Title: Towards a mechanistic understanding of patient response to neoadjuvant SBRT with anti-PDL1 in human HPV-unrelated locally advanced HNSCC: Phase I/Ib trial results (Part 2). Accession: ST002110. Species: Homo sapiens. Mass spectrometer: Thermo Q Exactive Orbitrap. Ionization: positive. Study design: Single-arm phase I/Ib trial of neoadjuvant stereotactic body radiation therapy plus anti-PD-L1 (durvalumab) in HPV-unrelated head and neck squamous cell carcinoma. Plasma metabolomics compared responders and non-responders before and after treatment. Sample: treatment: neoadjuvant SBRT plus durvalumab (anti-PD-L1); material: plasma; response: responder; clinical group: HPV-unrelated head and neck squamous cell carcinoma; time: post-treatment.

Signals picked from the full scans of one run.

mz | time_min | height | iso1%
121.966 | 1.72 | 2.7e6 | -
103.955 | 1.72 | 2.6e6 | -
100.011 | 1.72 | 2.4e6 | -
123.964 | 1.72 | 1.2e6 | -
105.954 | 1.72 | 1.1e6 | -
189.980 | 1.72 | 7.8e5 | -
232.154 | 1.72 | 6.3e5 | -
115.964 | 1.72 | 5.8e5 | -
139.988 | 1.72 | 3.6e6 | 4
185.128 | 1.72 | 3.1e6 | 10
140.986 | 1.72 | 2.3e6 | 4
157.083 | 1.72 | 1.7e6 | 5
117.091 | 1.72 | 6.6e5 | -
167.999 | 1.72 | 5.5e5 | -
188.070 | 1.73 | 2.2e7 | 11
205.097 | 1.73 | 1.9e7 | 11
148.112 | 1.73 | 6.4e6 | 10
135.102 | 1.73 | 1.0e6 | -
146.060 | 1.73 | 9.3e5 | -
152.128 | 1.73 | 6.4e5 | -
239.149 | 1.73 | 6.3e5 | -
159.092 | 1.73 | 5.7e5 | -
179.118 | 1.73 | 1.1e7 | 10
166.123 | 1.73 | 6.9e6 | 11
122.096 | 1.73 | 4.6e6 | -
245.009 | 1.73 | 1.6e6 | 7
244.011 | 1.73 | 1.1e6 | -
209.138 | 1.73 | 9.9e5 | -
129.055 | 1.73 | 8.3e5 | -
169.047 | 1.73 | 7.4e5 | -
216.981 | 1.73 | 7.1e5 | -
101.060 | 1.73 | 6.8e5 | -
300.201 | 1.73 | 5.6e5 | -
111.044 | 1.73 | 5.6e5 | -
147.065 | 1.73 | 5.3e5 | -
246.170 | 1.74 | 3.4e6 | -
163.133 | 1.74 | 1.1e6 | 8
285.037 | 1.74 | 8.1e5 | -
505.906 | 1.74 | 5.9e5 | -
286.035 | 1.74 | 5.8e5 | -
207.149 | 1.75 | 4.7e7 | 13
338.149 | 1.75 | 1.2e7 | 19
247.144 | 1.75 | 2.1e6 | -
253.164 | 1.75 | 8.3e5 | -
432.186 | 1.75 | 2.8e6 | 20
130.159 | 1.75 | 5.4e5 | -
80.049 | 1.76 | 5.2e6 | 5
82.065 | 1.76 | 2.5e6 | -
276.123 | 1.76 | 1.0e6 | -
235.180 | 1.76 | 7.5e7 | 15
290.138 | 1.76 | 5.6e7 | 17
84.081 | 1.76 | 5.4e7 | 6
86.096 | 1.76 | 9.1e5 | -
79.042 | 1.76 | 6.0e5 | -
223.154 | 1.76 | 6.0e5 | -
265.118 | 1.77 | 1.1e7 | 14
243.134 | 1.77 | 1.2e6 | -
287.100 | 1.77 | 9.6e5 | -
212.118 | 1.77 | 8.5e5 | -
130.050 | 1.77 | 7.9e5 | -
267.180 | 1.77 | 6.1e5 | -
304.211 | 1.77 | 5.8e5 | -
129.102 | 1.77 | 2.8e6 | -
187.096 | 1.78 | 1.6e8 | 10
227.089 | 1.78 | 3.1e7 | 10
205.107 | 1.78 | 3.0e7 | 9
222.133 | 1.78 | 5.7e6 | 9
129.054 | 1.78 | 5.2e6 | 5
101.060 | 1.78 | 3.9e6 | -
111.044 | 1.78 | 3.3e6 | -
251.175 | 1.78 | 2.0e6 | -
147.065 | 1.78 | 1.8e6 | -
303.050 | 1.78 | 1.7e6 | -
302.053 | 1.78 | 1.7e6 | -
465.126 | 1.78 | 1.5e6 | -
466.124 | 1.78 | 1.4e6 | -
431.188 | 1.78 | 1.1e6 | -
83.049 | 1.78 | 1.0e6 | -
169.086 | 1.78 | 6.8e5 | -
467.121 | 1.78 | 5.6e5 | -
139.075 | 1.78 | 2.1e6 | 7
218.211 | 1.79 | 1.4e6 | -
286.201 | 1.79 | 2.1e6 | 14
416.191 | 1.80 | 4.8e7 | 21
430.170 | 1.80 | 3.3e7 | 20
363.143 | 1.80 | 7.0e6 | 19
381.154 | 1.80 | 6.5e6 | 20
308.164 | 1.80 | 5.7e6 | 21
395.133 | 1.80 | 4.8e6 | 22
159.117 | 1.80 | 4.2e6 | 12
177.127 | 1.80 | 3.7e6 | 11
421.146 | 1.80 | 3.2e6 | 21
191.106 | 1.80 | 2.1e6 | 11
435.125 | 1.80 | 1.9e6 | 24
219.101 | 1.80 | 1.7e6 | 15
141.070 | 1.80 | 1.2e6 | -
399.164 | 1.80 | 1.0e6 | 25
223.133 | 1.80 | 8.7e5 | -
828.328 | 1.80 | 7.1e5 | -
117.070 | 1.80 | 6.4e5 | -
